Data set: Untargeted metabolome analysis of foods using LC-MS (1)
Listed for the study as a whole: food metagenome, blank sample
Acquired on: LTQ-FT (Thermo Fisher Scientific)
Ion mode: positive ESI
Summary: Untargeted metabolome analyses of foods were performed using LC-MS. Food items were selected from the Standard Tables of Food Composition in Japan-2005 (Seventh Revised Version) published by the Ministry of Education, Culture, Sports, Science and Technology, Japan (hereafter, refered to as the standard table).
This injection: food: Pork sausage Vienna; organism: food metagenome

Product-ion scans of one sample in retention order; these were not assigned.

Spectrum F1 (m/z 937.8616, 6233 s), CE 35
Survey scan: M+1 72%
{341.987  43, 417.189  999, 430.980  524, 435.197  108, 465.513  32, 500.181  57, 511.376  77, 601.535  32, 609.482  74, 620.451  31, 625.799  63, 631.164  39, 669.392  121, 681.310  49, 685.506  151, 721.221  53, 724.571  33, 733.419  116, 747.928  47, 765.622  34, 768.845  52, 779.677  52, 807.638  87, 821.529  43, 824.662  42, 842.876  42, 843.704  36, 846.316  107, 852.604  202, 863.213  112, 873.775  38, 881.925  44, 888.604  40, 901.286  85, 919.934  231, 920.900  96}

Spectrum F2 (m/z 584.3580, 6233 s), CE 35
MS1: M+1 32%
{193.155  393, 291.208  301, 326.138  82, 357.195  999, 524.456  110, 541.610  93, 548.252  189, 552.674  152, 553.402  256, 565.282  127, 566.844  869, 569.313  59}

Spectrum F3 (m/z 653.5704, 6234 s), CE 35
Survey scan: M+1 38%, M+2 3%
{187.101  103, 201.037  95, 204.851  53, 215.207  134, 219.048  50, 243.284  91, 275.163  211, 282.973  109, 293.207  147, 319.293  74, 359.215  74, 369.449  218, 371.283  325, 383.295  999, 385.442  124, 389.408  351, 401.362  337, 407.147  237, 425.687  84, 443.460  86, 462.280  274, 474.163  96, 486.236  58, 508.786  50, 521.228  64, 553.605  156, 576.329  60, 582.593  125, 583.622  144, 586.239  80, 594.195  62, 604.321  274, 619.336  131, 625.744  336, 635.651  345, 636.308  303}

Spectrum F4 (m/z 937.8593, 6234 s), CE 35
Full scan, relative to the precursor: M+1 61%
{268.815  68, 331.278  162, 396.934  248, 415.348  109, 417.233  978, 431.176  999, 433.753  160, 435.449  132, 449.274  111, 473.129  53, 518.323  219, 536.567  113, 597.093  50, 655.604  213, 669.549  227, 678.557  234, 685.763  234, 699.423  39, 700.834  173, 704.805  137, 721.851  82, 739.214  527, 767.524  120, 785.571  273, 793.657  95, 809.733  110, 824.507  365, 849.469  176, 852.435  757, 870.639  229, 889.812  451, 893.066  260, 920.564  244, 936.129  79}

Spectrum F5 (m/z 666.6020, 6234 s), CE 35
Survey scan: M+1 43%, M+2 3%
{329.963  150, 364.000  52, 386.300  145, 409.818  62, 437.451  99, 464.378  83, 465.691  265, 488.717  145, 491.591  305, 492.214  89, 502.257  67, 509.152  51, 513.426  48, 521.248  89, 531.150  250, 543.523  80, 544.428  57, 553.942  101, 572.988  426, 582.259  106, 585.583  74, 591.471  68, 593.493  61, 596.168  324, 597.064  224, 600.465  207, 605.807  99, 607.250  493, 617.300  80, 618.607  137, 626.558  146, 635.495  224, 636.577  137, 640.327  51, 649.695  999, 650.802  87}

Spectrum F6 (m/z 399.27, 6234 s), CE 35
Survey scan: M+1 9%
{147.999  58, 152.200  25, 157.200  59, 177.027  27, 183.137  42, 186.101  37, 240.050  58, 253.887  22, 255.165  49, 255.900  21, 263.096  32, 268.279  35, 276.194  228, 296.277  35, 298.321  82, 313.338  612, 314.267  999, 315.331  206, 316.244  449, 316.857  25, 325.743  57, 327.180  104, 345.239  47, 364.288  115, 381.393  115, 382.383  155}

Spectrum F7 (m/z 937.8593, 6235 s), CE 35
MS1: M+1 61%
{340.965  72, 374.157  74, 384.885  57, 417.240  999, 418.268  200, 423.180  108, 428.821  72, 431.105  677, 432.191  285, 433.290  53, 435.082  117, 449.465  181, 450.255  54, 511.723  49, 604.367  70, 626.838  50, 648.380  83, 649.726  50, 665.765  65, 685.688  83, 686.617  191, 719.501  94, 723.630  63, 733.567  93, 737.600  104, 768.136  53, 778.388  63, 806.525  66, 824.345  68, 836.479  120, 852.425  53, 853.622  142, 864.240  62, 909.145  84, 920.555  144, 921.229  176}

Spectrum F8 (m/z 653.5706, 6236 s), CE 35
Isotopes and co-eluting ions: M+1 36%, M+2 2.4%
{187.129  65, 228.947  167, 265.296  239, 271.200  105, 271.981  100, 274.928  311, 280.937  286, 289.351  102, 331.247  64, 333.275  122, 355.395  220, 357.192  60, 368.694  326, 369.417  234, 371.145  148, 383.351  999, 389.398  232, 413.186  214, 466.446  81, 544.652  123, 560.395  201, 568.320  206, 591.513  221, 594.423  255, 603.700  103, 609.078  164, 625.100  29, 636.487  328}

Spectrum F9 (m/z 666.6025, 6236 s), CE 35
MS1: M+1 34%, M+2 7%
{198.067  172, 203.057  129, 261.104  151, 273.066  215, 305.196  149, 336.350  216, 341.210  156, 353.286  146, 358.115  191, 382.346  122, 391.394  99, 441.381  177, 445.359  206, 449.433  145, 470.208  217, 487.135  564, 491.515  490, 498.330  140, 519.096  109, 532.430  113, 554.048  149, 562.000  107, 580.216  139, 582.323  344, 583.199  519, 600.476  238, 604.644  435, 606.961  482, 615.381  92, 617.688  340, 623.895  208, 626.073  209, 631.070  97, 649.355  999, 650.625  193, 651.883  93}

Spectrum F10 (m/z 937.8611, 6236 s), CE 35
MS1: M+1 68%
{316.890  95, 410.335  160, 414.808  237, 417.387  999, 418.360  148, 431.167  268, 448.960  52, 450.186  308, 509.506  140, 571.443  60, 625.546  55, 626.348  100, 669.482  169, 670.506  185, 679.330  233, 719.517  75, 720.373  100, 778.042  321, 798.882  87, 811.414  141, 842.639  136, 853.518  59, 877.033  67, 881.715  210, 909.698  142, 920.595  625}

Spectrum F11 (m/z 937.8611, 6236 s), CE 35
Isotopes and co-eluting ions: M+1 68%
{321.173  143, 340.944  141, 355.182  397, 373.369  839, 417.108  313, 418.098  817, 419.062  999, 430.071  203, 431.241  286, 432.239  646, 433.187  113, 450.172  252, 470.537  153, 472.384  208, 475.526  223, 529.132  151, 533.202  123, 579.494  202, 625.570  421, 657.684  120, 666.400  339, 679.709  463, 687.826  412, 692.836  405, 705.564  284, 711.600  269, 714.829  115, 748.037  208, 751.323  132, 767.649  195, 771.516  293, 801.586  387, 803.222  187, 856.504  140, 872.079  359, 921.542  867}

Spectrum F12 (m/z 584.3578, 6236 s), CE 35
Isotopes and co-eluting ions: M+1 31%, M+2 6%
{193.163  707, 195.969  40, 283.143  142, 302.007  94, 323.995  449, 356.684  999, 357.300  966, 439.463  99, 464.279  80, 498.721  272, 522.576  205, 524.084  200, 535.503  769, 539.046  137, 540.294  115, 553.569  328, 566.266  358, 567.288  223, 570.270  123}

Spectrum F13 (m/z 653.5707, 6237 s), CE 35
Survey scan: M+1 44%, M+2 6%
{187.068  87, 215.106  122, 216.848  61, 219.055  85, 268.991  152, 275.226  108, 299.206  59, 302.182  229, 318.803  78, 323.081  313, 327.208  108, 345.235  110, 350.979  82, 373.347  258, 383.249  999, 389.346  171, 401.277  209, 407.819  74, 417.231  89, 458.372  75, 467.549  84, 505.414  287, 515.543  140, 533.693  236, 543.382  81, 548.498  113, 563.447  138, 582.326  111, 586.509  111, 607.252  171, 608.151  161, 610.644  145, 620.916  160, 635.516  976, 636.574  126, 638.046  76}

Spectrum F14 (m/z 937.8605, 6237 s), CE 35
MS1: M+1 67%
{356.370  92, 371.196  125, 373.406  350, 416.692  437, 417.303  627, 418.231  999, 419.148  350, 431.372  751, 432.277  198, 433.084  206, 435.063  107, 465.436  111, 472.166  185, 529.460  95, 625.774  220, 626.399  369, 643.182  170, 668.462  161, 670.272  146, 679.600  97, 684.150  255, 686.526  274, 687.519  95, 695.659  96, 705.672  181, 719.601  217, 731.887  103, 794.123  98, 802.781  103, 854.426  360, 865.802  104, 877.927  89, 907.781  113, 921.735  142, 922.514  170, 923.733  97}

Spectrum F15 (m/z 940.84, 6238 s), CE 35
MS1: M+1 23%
{371.250  244, 374.322  150, 391.063  182, 417.005  290, 418.240  232, 419.327  705, 429.213  190, 433.236  309, 434.103  145, 512.550  160, 559.635  248, 613.572  167, 615.019  167, 625.476  999, 629.543  182, 671.545  343, 673.653  370, 680.090  141, 681.124  192, 686.849  315, 687.665  227, 688.610  174, 712.236  240, 719.976  141, 741.674  360, 746.608  243, 756.557  164, 772.339  296, 781.962  197, 826.594  143, 855.665  524, 879.604  203, 882.739  237, 891.066  135, 922.672  538, 923.984  239}

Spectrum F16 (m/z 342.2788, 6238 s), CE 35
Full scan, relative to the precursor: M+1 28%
{111.999  657, 119.070  60, 131.049  100, 133.059  175, 135.029  150, 137.040  85, 140.089  271, 145.186  130, 147.096  88, 154.181  116, 159.038  51, 160.887  97, 171.145  124, 173.186  351, 178.038  65, 183.153  74, 186.963  53, 189.224  482, 213.218  63, 215.129  350, 218.262  116, 220.095  79, 229.244  999, 232.226  332, 239.088  173, 244.172  67, 246.240  160, 248.195  87, 248.962  84, 257.184  363, 260.153  78, 267.106  117, 293.239  137, 311.079  76, 314.387  91, 324.320  361}

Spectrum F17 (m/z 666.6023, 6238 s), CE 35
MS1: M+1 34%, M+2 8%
{227.077  99, 238.832  78, 283.163  112, 313.170  108, 320.379  65, 339.183  115, 353.113  67, 393.162  121, 461.561  70, 475.341  131, 487.211  175, 491.242  84, 515.668  86, 519.515  61, 523.021  76, 532.061  77, 533.499  255, 538.374  158, 545.324  199, 555.381  99, 569.625  87, 578.556  168, 583.493  384, 584.676  115, 595.574  80, 599.516  71, 601.091  350, 607.177  120, 608.182  525, 619.536  430, 632.455  172, 637.212  545, 640.686  69, 643.613  175, 650.343  999, 651.420  223}

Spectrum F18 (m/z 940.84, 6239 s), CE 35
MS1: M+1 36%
{299.333  200, 342.010  125, 371.442  124, 373.240  999, 389.229  117, 391.064  308, 413.297  136, 417.352  136, 418.185  325, 418.994  357, 420.367  167, 430.524  118, 437.322  164, 461.455  141, 531.492  114, 579.546  167, 625.623  268, 643.252  163, 644.086  110, 679.806  500, 687.764  312, 699.773  122, 719.736  160, 720.515  144, 731.489  156, 749.838  231, 763.002  110, 776.849  106, 789.784  198, 790.817  115, 842.840  125, 854.326  120, 883.001  120, 890.050  195, 905.484  149, 922.573  560}

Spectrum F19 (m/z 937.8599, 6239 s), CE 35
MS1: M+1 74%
{373.304  393, 417.308  999, 418.126  570, 435.054  66, 531.100  244, 580.552  155, 585.345  435, 625.474  86, 679.516  99, 683.557  327, 693.861  108, 698.488  165, 710.530  59, 719.911  619, 735.644  198, 758.566  328, 840.301  277, 844.652  126, 863.262  103, 903.078  205, 921.841  377}

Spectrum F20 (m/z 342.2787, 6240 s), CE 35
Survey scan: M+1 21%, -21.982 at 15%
{112.013  976, 119.069  80, 120.985  134, 130.907  286, 133.043  174, 135.081  127, 139.965  464, 144.992  142, 147.045  144, 149.000  157, 154.164  153, 159.063  211, 161.019  172, 163.113  78, 171.033  165, 173.041  350, 183.029  81, 189.181  679, 201.079  122, 215.218  543, 220.146  293, 222.192  109, 229.264  999, 232.225  413, 234.220  130, 239.092  175, 246.244  121, 248.290  151, 253.098  104, 257.225  660, 258.102  234, 267.003  120, 286.294  178, 293.142  191, 310.974  176, 324.302  295}

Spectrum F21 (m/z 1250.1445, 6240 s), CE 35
{738.357  72, 909.026  351, 914.900  371, 982.814  128, 995.986  605, 1013.693  999, 1107.069  103, 1233.896  370}

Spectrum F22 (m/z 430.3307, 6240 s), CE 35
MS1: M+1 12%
{136.824  22, 166.071  999, 247.311  33, 311.269  21, 324.873  20, 363.257  26, 381.143  20, 384.420  525, 385.310  62, 389.181  29, 399.198  60, 412.342  240}

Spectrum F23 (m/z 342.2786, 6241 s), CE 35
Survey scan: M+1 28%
{112.013  639, 119.120  141, 121.016  63, 131.130  108, 133.054  221, 135.146  77, 145.105  109, 147.061  150, 154.067  120, 157.011  72, 158.990  150, 161.036  86, 173.063  224, 175.065  115, 187.130  226, 189.122  264, 192.181  101, 201.065  93, 213.122  54, 215.170  250, 220.254  129, 229.160  999, 231.273  115, 234.198  304, 239.241  165, 244.175  77, 246.133  107, 248.182  115, 257.254  536, 267.134  62, 272.308  129, 293.246  222, 311.000  72, 314.385  74, 323.175  66, 324.360  156}

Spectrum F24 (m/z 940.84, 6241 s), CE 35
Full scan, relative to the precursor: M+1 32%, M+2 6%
{305.360  317, 341.236  419, 373.130  999, 377.389  280, 390.193  269, 391.380  465, 418.303  380, 419.119  368, 420.438  300, 427.745  254, 433.380  306, 479.507  238, 513.623  288, 524.447  243, 625.567  648, 626.902  490, 642.527  198, 684.685  359, 685.489  341, 688.224  296, 704.387  358, 705.684  201, 708.637  277, 719.793  778, 747.643  328, 789.761  255, 808.341  200, 809.314  242, 813.256  212, 855.565  294, 864.639  279, 873.191  246, 897.028  208, 902.739  388, 904.407  279, 922.598  484}

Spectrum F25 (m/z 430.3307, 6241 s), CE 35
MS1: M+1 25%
{166.036  999, 247.081  132, 287.306  23, 291.778  46, 329.967  29, 362.810  48, 366.782  45, 384.318  555, 396.302  61, 399.281  49, 402.698  27, 407.149  39, 412.221  305}

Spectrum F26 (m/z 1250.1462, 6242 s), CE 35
{461.316  29, 493.371  52, 631.568  33, 645.099  79, 676.370  24, 734.441  27, 743.625  307, 746.755  82, 760.706  27, 764.414  28, 837.420  90, 867.468  43, 879.815  80, 938.793  22, 973.617  62, 981.647  293, 982.691  82, 995.616  575, 996.482  227, 1013.700  163, 1031.986  73, 1114.065  24, 1134.583  54, 1138.445  76, 1176.203  58, 1176.874  63, 1231.913  99, 1232.740  166, 1234.097  999, 1234.975  24}

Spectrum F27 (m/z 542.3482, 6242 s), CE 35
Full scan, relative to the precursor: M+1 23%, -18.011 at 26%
{193.053  291, 356.994  999, 406.006  168, 417.228  21, 425.396  23, 474.895  29, 475.499  21, 485.775  27, 492.448  20, 493.420  56, 497.304  24, 510.593  39, 511.304  46, 523.311  83, 524.384  85}

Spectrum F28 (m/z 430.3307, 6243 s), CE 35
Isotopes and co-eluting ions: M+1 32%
{166.012  999, 247.168  66, 324.912  38, 339.132  25, 353.147  43, 384.404  655, 402.406  32, 405.392  34, 406.385  38, 412.241  394, 413.216  63}

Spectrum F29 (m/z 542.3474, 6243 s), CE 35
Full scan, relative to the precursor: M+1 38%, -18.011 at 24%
{193.034  360, 255.199  37, 356.385  71, 357.064  999, 387.931  22, 405.948  149, 474.224  20, 475.230  36, 493.471  75, 507.536  26, 510.221  72, 511.175  75, 523.620  64, 524.319  62}

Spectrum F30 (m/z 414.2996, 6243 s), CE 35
{135.086  35, 196.998  22, 203.154  26, 211.194  29, 313.339  68, 323.298  25, 331.297  64, 341.254  999, 343.339  133, 365.078  25, 379.318  26, 384.303  61, 385.377  20, 396.413  51, 397.415  105}

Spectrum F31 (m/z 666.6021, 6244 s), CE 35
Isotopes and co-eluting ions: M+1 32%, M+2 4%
{196.981  260, 252.078  115, 311.299  149, 328.024  114, 355.255  109, 390.184  101, 421.262  101, 439.119  127, 443.665  118, 457.352  122, 473.445  119, 479.259  131, 480.526  135, 507.473  178, 516.082  162, 519.509  102, 531.630  149, 532.385  263, 533.459  128, 555.358  187, 570.427  134, 572.306  171, 584.091  117, 593.546  153, 601.690  300, 605.326  109, 610.262  138, 619.098  502, 620.046  235, 622.141  312, 622.815  309, 624.706  151, 632.423  153, 637.260  931, 650.529  999, 651.366  198}

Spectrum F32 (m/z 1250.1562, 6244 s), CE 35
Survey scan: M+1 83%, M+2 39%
{488.685  136, 491.065  202, 517.305  485, 562.905  97, 615.544  203, 645.564  344, 670.907  202, 725.616  238, 743.760  161, 749.459  231, 767.329  90, 784.910  822, 841.246  60, 883.194  497, 898.825  407, 937.735  87, 951.482  117, 967.959  339, 981.723  999, 984.696  217, 990.404  324, 995.634  264, 1005.383  131, 1070.525  170, 1148.756  270, 1149.887  176, 1176.209  776, 1179.955  47, 1191.802  686, 1232.187  279, 1234.034  568}

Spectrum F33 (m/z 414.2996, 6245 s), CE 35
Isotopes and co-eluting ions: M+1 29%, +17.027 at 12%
{211.159  22, 225.148  30, 292.250  116, 313.366  77, 323.250  46, 331.249  66, 339.099  21, 341.305  999, 343.280  66, 384.411  32, 397.469  69}

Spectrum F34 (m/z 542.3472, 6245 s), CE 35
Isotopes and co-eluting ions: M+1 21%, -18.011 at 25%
{179.079  43, 193.059  320, 356.896  999, 373.238  65, 388.363  33, 406.034  176, 429.311  39, 443.331  32, 461.158  27, 474.432  36, 475.450  44, 481.269  34, 486.462  27, 493.099  77, 497.562  32, 510.444  96, 511.200  53, 524.105  243, 524.777  67}

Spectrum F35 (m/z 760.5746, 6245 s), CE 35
{223.035  46, 329.395  180, 355.426  47, 463.470  41, 503.445  154, 504.144  91, 523.170  66, 527.286  45, 536.522  72, 551.523  100, 655.573  86, 658.482  60, 670.095  63, 700.033  133, 711.091  45, 725.833  78, 743.450  999}

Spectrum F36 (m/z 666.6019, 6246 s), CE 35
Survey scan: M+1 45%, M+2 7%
{267.078  58, 269.327  102, 302.119  128, 311.349  114, 329.100  78, 339.317  69, 343.187  101, 437.517  93, 460.258  138, 485.216  105, 491.753  61, 507.515  142, 519.416  115, 533.562  78, 535.561  74, 536.896  89, 543.184  117, 548.395  73, 549.071  118, 550.257  84, 551.432  99, 584.503  114, 585.699  113, 599.651  67, 601.507  92, 605.794  105, 607.626  57, 610.615  106, 619.392  460, 623.222  302, 630.445  111, 637.251  999, 640.555  309, 645.381  62, 650.365  391, 651.045  149}

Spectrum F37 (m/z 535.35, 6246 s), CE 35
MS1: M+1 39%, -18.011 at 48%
{352.361  34, 398.231  44, 399.181  95, 447.108  23, 450.180  193, 464.378  999, 485.905  26, 491.704  24, 501.563  26, 504.224  42, 517.239  80}

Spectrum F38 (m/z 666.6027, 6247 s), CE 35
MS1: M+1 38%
{243.783  40, 286.345  40, 298.145  32, 311.307  38, 368.054  88, 403.390  34, 420.417  31, 438.435  35, 439.255  28, 446.403  33, 464.069  83, 479.436  43, 494.682  55, 501.604  43, 505.267  38, 506.203  35, 512.185  117, 517.422  28, 520.451  55, 530.342  464, 543.801  87, 562.985  39, 579.136  39, 581.468  210, 582.301  37, 599.512  313, 603.424  57, 608.468  57, 617.373  152, 617.978  33, 630.946  43, 634.733  68, 635.459  51, 647.920  177, 648.609  999, 649.498  43}

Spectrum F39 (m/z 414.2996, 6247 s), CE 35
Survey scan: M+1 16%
{134.887  34, 179.091  21, 185.051  51, 207.046  30, 271.122  55, 287.106  29, 292.293  59, 295.230  35, 313.263  45, 315.376  21, 328.249  21, 340.699  101, 341.394  999, 343.149  30, 365.092  26, 378.746  36, 382.999  52, 384.352  32, 396.391  40, 397.337  71}

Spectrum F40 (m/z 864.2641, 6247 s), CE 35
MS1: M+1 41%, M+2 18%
{267.098  130, 281.188  344, 340.950  204, 355.020  849, 371.163  252, 429.026  274, 431.074  168, 444.927  309, 479.414  199, 503.400  184, 549.328  132, 563.320  322, 577.828  135, 642.581  341, 661.689  186, 675.707  147, 687.948  183, 691.478  448, 699.509  132, 712.682  393, 725.149  138, 746.192  183, 750.515  313, 758.765  167, 778.911  166, 786.756  204, 787.793  152, 796.307  148, 801.134  135, 802.015  226, 814.688  395, 819.762  196, 820.848  234, 829.442  277, 845.683  999, 846.647  715}
